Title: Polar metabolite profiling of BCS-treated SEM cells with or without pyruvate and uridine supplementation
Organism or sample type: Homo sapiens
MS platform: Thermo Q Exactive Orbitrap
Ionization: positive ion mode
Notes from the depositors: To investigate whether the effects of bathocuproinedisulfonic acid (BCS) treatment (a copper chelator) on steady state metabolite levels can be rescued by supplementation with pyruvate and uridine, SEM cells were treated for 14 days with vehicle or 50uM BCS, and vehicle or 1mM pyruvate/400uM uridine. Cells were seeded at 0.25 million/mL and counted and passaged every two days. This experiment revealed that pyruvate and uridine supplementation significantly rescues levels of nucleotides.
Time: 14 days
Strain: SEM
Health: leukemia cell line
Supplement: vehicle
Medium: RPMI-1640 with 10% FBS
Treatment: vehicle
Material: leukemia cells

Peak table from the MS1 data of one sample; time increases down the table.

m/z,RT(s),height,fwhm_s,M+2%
296.097,174,4.7e5,15,88
164.143,174,6.9e4,97,-
206.066,174,4.3e4,14,-
281.173,174,3.7e4,8,-
197.044,176,1.6e5,18,-
265.070,176,7.6e4,8,-
212.127,176,4.7e4,33,-
199.107,176,4.7e4,17,-
515.167,176,4.2e4,12,-
207.137,176,4.1e4,12,-
123.116,176,3.7e4,24,-
166.097,177,3.9e5,35,-
202.180,177,3.4e5,23,-
208.154,177,2.6e5,17,-
183.076,177,7.3e4,8,-
537.019,177,5.9e4,36,-
89.071,177,5.2e4,11,-
217.092,177,4.8e4,8,-
308.278,177,4.1e4,23,-
174.076,177,3.9e4,20,-
432.278,177,3.7e4,12,-
155.081,179,3.8e5,17,-
102.055,179,2.5e5,14,-
134.081,179,9.2e4,15,-
201.087,179,5.9e4,8,-
87.091,179,4.8e4,47,-
184.096,179,4.0e4,15,-
233.914,180,7.6e4,17,-
103.955,180,6.7e4,20,-
256.092,180,5.6e4,11,-
355.979,180,4.7e4,11,-
83.060,182,4.4e5,17,-
445.175,182,4.2e4,14,-
175.122,182,3.9e4,14,-
248.077,183,3.8e5,17,-
235.912,183,7.1e4,14,-
193.107,183,4.5e4,15,-
156.084,183,3.6e4,8,-
355.061,185,2.6e5,17,-
90.055,185,8.8e4,12,-
138.055,185,6.3e4,42,-
144.065,185,6.1e4,44,-
180.065,185,5.8e4,18,-
80.049,185,5.3e4,57,-
152.128,185,3.7e4,6,-
761.983,186,1.2e5,26,-
216.159,186,5.7e4,15,-
157.085,186,3.5e4,14,-
234.148,186,3.5e4,17,-
288.106,186,3.5e4,12,-
475.072,188,1.3e5,21,-
693.985,188,6.6e4,17,-
218.080,188,6.2e4,24,-
174.204,188,5.4e4,72,-
197.153,188,4.5e4,17,-
81.044,188,3.8e4,45,-
232.117,189,1.9e5,21,-
504.886,189,7.3e4,17,-
215.138,189,5.5e4,36,-
179.063,189,3.5e4,14,-
167.092,191,2.3e5,15,-
203.175,191,1.4e5,50,-
120.065,191,1.0e5,44,-
169.133,191,6.6e4,26,-
151.075,191,3.8e4,9,-
173.091,191,3.7e4,9,-
104.070,192,5.0e5,80,-
246.169,192,4.3e5,24,-
188.128,192,3.8e5,32,-
247.166,192,2.9e5,70,-
170.092,192,1.8e5,15,-
242.222,192,5.8e4,40,-
304.247,192,5.7e4,59,-
425.135,192,5.2e4,23,-
205.190,192,4.3e4,57,-
367.092,192,3.9e4,30,-
124.112,194,1.4e5,30,-
942.810,194,1.3e5,13,50
192.086,194,1.1e5,12,-
472.913,194,1.0e5,15,-
631.023,194,8.4e4,16,-
399.062,194,7.1e4,18,-
313.101,194,6.4e4,9,-
188.091,194,6.3e4,34,-
304.083,194,6.2e4,11,-
96.044,194,6.0e4,30,-
126.055,194,5.0e4,9,-
200.091,194,4.7e4,20,-
167.033,194,3.7e4,18,-
142.122,195,3.2e5,32,-
455.176,195,1.6e5,32,-
190.107,195,1.5e5,124,-
263.095,195,7.9e4,15,-
502.242,195,7.9e4,91,-
142.061,195,5.9e4,9,-
932.825,195,4.4e4,15,-
250.093,197,1.3e5,13,-
290.122,197,9.8e4,19,-
154.086,197,8.9e4,68,-
190.049,197,8.8e4,125,-
156.065,197,8.7e4,51,-
272.112,197,7.7e4,22,-
148.096,197,6.6e4,28,-
97.076,197,6.6e4,34,-
257.149,197,3.7e4,9,-
265.003,197,3.4e4,13,-
243.111,198,1.6e5,12,-
555.923,198,5.6e4,6,-
141.065,198,5.0e4,27,-
277.199,198,3.7e4,51,-
748.569,198,3.6e4,12,-
240.086,200,1.8e5,16,-
270.154,200,7.5e4,40,-
383.215,200,7.3e4,88,-
914.839,200,5.7e4,16,-
928.818,200,5.4e4,7,-
227.127,200,4.9e4,51,-
219.174,200,4.9e4,30,-
187.071,200,4.3e4,12,-
662.016,201,1.7e5,25,-
926.816,201,9.9e4,22,-
97.652,201,9.3e4,9,-
164.066,201,6.0e4,66,-
343.003,201,5.9e4,19,-
356.277,201,5.3e4,49,-
192.123,201,4.3e4,19,-
140.070,201,4.1e4,9,-
900.851,203,1.3e5,18,-
253.127,203,1.2e5,39,-
548.009,203,7.6e4,19,-
482.403,203,6.1e4,120,-
388.252,203,4.5e4,42,-
327.046,204,7.3e4,15,-
297.133,204,7.1e4,81,-
124.039,204,5.8e4,62,-
133.085,204,4.9e4,104,-
432.277,204,4.3e4,15,-
71.085,204,4.1e4,50,-
599.054,206,2.8e5,22,-
894.843,206,2.7e5,19,50
532.013,206,2.6e5,21,-
907.884,206,1.4e5,22,-
147.076,206,1.3e5,18,-
272.060,206,9.8e4,9,-
139.086,206,6.8e4,16,-
137.070,206,5.5e4,12,-
180.101,206,5.5e4,13,-
470.898,206,5.3e4,29,-
222.112,206,4.6e4,39,-
144.101,206,4.5e4,7,-
211.132,206,4.2e4,54,-
461.204,206,4.1e4,28,-
167.033,206,4.0e4,10,-
186.095,207,2.7e5,16,-
136.061,207,2.1e5,21,-
241.059,207,1.9e5,81,-
97.652,207,1.2e5,15,-
913.842,207,1.1e5,21,-
271.044,207,8.5e4,15,-
100.039,207,6.5e4,9,-
127.043,207,6.2e4,12,-
125.107,207,6.0e4,22,-
158.190,207,5.9e4,15,-
528.909,207,5.7e4,21,-
124.075,207,5.1e4,36,-
297.240,207,5.1e4,153,-
901.854,207,5.0e4,10,-
280.099,207,4.8e4,24,-
159.157,207,4.6e4,53,-
97.763,207,4.4e4,12,-
526.431,207,4.4e4,21,-
185.153,207,3.9e4,12,-
177.054,207,3.6e4,25,-
97.101,209,6.4e4,7,-
127.034,209,6.4e4,12,-
294.115,209,6.3e4,84,-
175.144,209,4.7e4,40,-
123.091,209,4.5e4,26,-
684.194,209,4.5e4,29,-
309.168,209,4.4e4,28,-
265.179,209,3.7e4,16,-
555.923,209,3.5e4,10,-
523.954,210,2.8e5,27,-
393.063,210,1.2e5,13,-
149.070,210,7.2e4,16,-
85.028,210,6.1e4,24,-
294.226,210,4.4e4,40,-
248.169,210,3.9e4,30,-
173.132,210,3.8e4,16,-
101.071,212,4.6e5,15,-
905.887,212,3.0e5,24,-
139.050,212,2.8e5,29,-
347.143,212,2.6e5,13,-
167.081,212,2.0e5,21,-
157.072,212,1.4e5,10,-
461.357,212,1.3e5,60,-
422.975,212,8.2e4,47,-
87.044,212,6.9e4,24,-
533.016,212,6.9e4,18,-
648.457,212,6.8e4,151,-
165.113,212,5.9e4,15,-
283.078,212,5.9e4,128,-
531.407,212,5.9e4,81,-
283.189,212,5.8e4,65,-
230.247,212,5.8e4,18,-
294.205,212,5.5e4,58,-
557.990,212,5.4e4,9,-
344.226,212,5.0e4,86,-
279.179,212,4.9e4,13,-
368.262,212,4.9e4,28,-
256.154,212,4.6e4,58,-
234.148,212,4.0e4,19,-
102.091,212,3.8e4,10,-
315.087,213,1.5e5,15,-
209.101,213,1.2e5,50,-
214.070,213,6.5e4,16,-
328.108,213,5.7e4,129,-
454.923,213,5.6e4,10,-
123.116,213,5.4e4,25,-
98.984,213,5.4e4,151,-
193.001,213,5.2e4,49,-
169.122,213,5.1e4,74,-
207.017,213,4.7e4,43,-
73.028,213,4.7e4,10,-
270.315,215,4.7e5,37,-
381.018,215,2.9e5,28,-
113.070,215,2.2e5,6,-
469.905,215,1.1e5,28,-
194.084,215,8.9e4,49,-
243.054,215,8.5e4,36,-
290.086,215,7.7e4,13,-
116.070,215,6.6e4,84,-
294.053,215,5.6e4,44,-
609.912,215,5.1e4,10,-
81.044,215,5.1e4,9,-
368.423,215,5.0e4,88,-
427.102,215,4.9e4,6,-
152.070,216,4.6e5,15,-
121.039,216,1.8e5,22,-
134.060,216,9.7e4,13,-
302.049,216,9.6e4,12,-
450.965,216,7.8e4,24,-
141.065,216,7.1e4,10,-
524.957,216,6.5e4,25,-
136.075,216,5.4e4,15,-
281.174,216,4.5e4,25,-
182.065,218,8.4e4,10,-
164.055,218,6.5e4,10,-
177.054,218,5.1e4,22,-
330.007,218,4.7e4,16,-
235.153,218,4.6e4,76,-
113.071,219,3.8e5,12,-
213.098,219,3.1e5,66,-
480.947,219,1.7e5,47,-
146.117,219,1.7e5,16,-
131.033,219,1.2e5,10,-
235.007,219,1.1e5,10,-
242.283,219,9.3e4,40,-
269.046,219,8.3e4,7,-
365.205,219,8.3e4,76,-
442.910,219,7.9e4,56,-
448.230,219,5.5e4,21,-
787.658,219,4.6e4,10,-
144.101,219,3.8e4,19,-
127.086,221,1.4e5,28,-
171.108,221,3.6e4,25,-
168.065,222,2.5e5,15,-
150.054,222,1.9e5,13,-
377.143,222,8.3e4,22,-
394.350,222,6.2e4,135,-
219.174,222,5.1e4,19,-
253.179,222,5.0e4,70,-
256.227,222,3.8e4,15,-
412.934,223,1.9e5,59,-
457.301,223,5.4e4,75,-
198.112,223,4.9e4,18,-
186.112,223,4.9e4,19,-
71.085,223,4.3e4,132,-
270.060,225,1.6e5,29,-
446.026,225,1.6e5,53,-
385.047,225,1.1e5,22,-
446.225,225,1.1e5,22,-
447.010,225,1.1e5,26,-
488.006,225,6.2e4,25,-
106.049,225,5.8e4,9,-
304.247,225,5.6e4,23,-
293.174,225,5.2e4,86,-
421.320,225,5.0e4,51,-
133.101,225,4.4e4,9,-
180.982,225,3.6e4,16,-
226.074,226,1.3e5,23,-
481.940,226,7.6e4,48,-
137.096,226,5.8e4,126,-
227.102,226,4.8e4,47,-
87.104,226,3.7e4,18,-
174.204,226,3.6e4,23,-
87.091,228,5.2e4,29,-
279.179,228,4.4e4,13,-
240.151,228,4.0e4,12,-
282.115,228,4.0e4,12,-
759.211,228,3.8e4,9,-
506.253,228,3.7e4,10,-
213.148,228,3.5e4,18,-
487.003,229,2.7e5,43,-
143.081,229,6.7e4,18,-
475.010,229,5.7e4,35,-
201.159,229,4.6e4,18,-
775.595,229,4.2e4,15,-
199.132,229,3.5e4,13,-
241.179,229,3.4e4,12,-
214.090,231,1.8e5,72,-
186.075,231,4.4e4,16,-
90.546,231,3.6e4,29,-
446.008,232,5.3e5,29,-
331.145,232,1.0e5,21,-
445.732,232,7.9e4,28,-
384.293,232,4.7e4,19,-
291.252,232,3.5e4,21,-
155.045,234,5.3e4,25,-
147.080,234,4.0e4,18,-
446.017,235,2.1e5,63,-
213.086,235,6.2e4,37,-
162.076,235,6.1e4,23,-
187.096,235,4.5e4,37,-
181.016,237,1.3e5,18,-
647.454,237,1.3e5,157,-
446.945,237,9.9e4,50,-
388.251,237,5.4e4,18,-
818.924,237,3.9e4,13,-
150.112,238,3.2e5,13,-
445.934,238,2.3e5,67,-
152.128,238,4.3e4,45,-
403.116,238,3.6e4,13,-
111.743,238,3.5e4,47,-
328.009,238,3.4e4,15,-
280.099,238,3.4e4,12,-
449.967,240,4.8e5,62,-
172.060,240,2.1e5,18,-
115.050,240,8.0e4,19,-
232.081,240,7.7e4,15,-
125.096,240,5.6e4,21,-
140.107,240,5.2e4,19,-
684.194,240,4.9e4,10,-
119.085,240,4.7e4,57,-
183.013,240,4.6e4,15,-
251.199,240,3.9e4,38,-
180.101,240,3.5e4,35,-
175.082,241,2.8e5,15,-
103.050,241,7.7e4,15,-
289.054,241,7.5e4,12,-
509.921,241,6.5e4,25,-
430.945,241,5.2e4,43,-
144.065,241,4.0e4,16,-
869.935,243,1.2e5,34,-
90.547,243,5.3e4,26,-
308.278,243,5.0e4,34,-
314.146,243,4.7e4,79,-
185.117,243,4.2e4,29,-
733.550,243,3.6e4,12,-
428.949,244,2.0e5,54,-
191.067,244,9.6e4,22,-
144.174,244,4.9e4,12,-
365.205,244,4.8e4,22,-
87.091,244,3.7e4,9,-
338.340,245,4.5e5,80,-
841.939,245,3.8e5,54,33
111.493,245,1.4e5,76,-
569.170,245,8.7e4,45,-
197.128,245,5.9e4,28,-
212.954,245,5.3e4,32,-
290.961,245,4.9e4,19,-
156.138,245,4.9e4,12,-
177.054,245,4.3e4,25,-
90.108,245,4.2e4,12,-
107.070,245,4.1e4,59,-
180.091,245,3.5e4,10,-
474.007,247,2.1e5,65,-
445.725,247,1.0e5,37,-
403.302,247,7.6e4,191,-
722.502,247,7.1e4,50,-
157.097,247,6.7e4,29,-
344.225,247,5.4e4,34,-
112.039,247,5.0e4,12,-
216.122,247,4.6e4,16,-
391.295,247,4.4e4,25,-
277.200,247,3.8e4,20,-
137.045,247,3.8e4,16,-
87.044,247,3.6e4,19,-
180.982,247,3.5e4,10,-
179.063,247,3.4e4,38,-
502.002,248,5.0e4,29,-
227.127,248,4.6e4,12,-
240.151,248,4.1e4,34,-
159.185,248,3.8e4,23,-
429.950,248,3.7e4,7,-
446.001,250,1.8e5,9,-
304.247,250,5.8e4,34,-
138.091,250,5.7e4,60,-
218.081,250,4.3e4,25,-
281.173,250,3.7e4,7,-
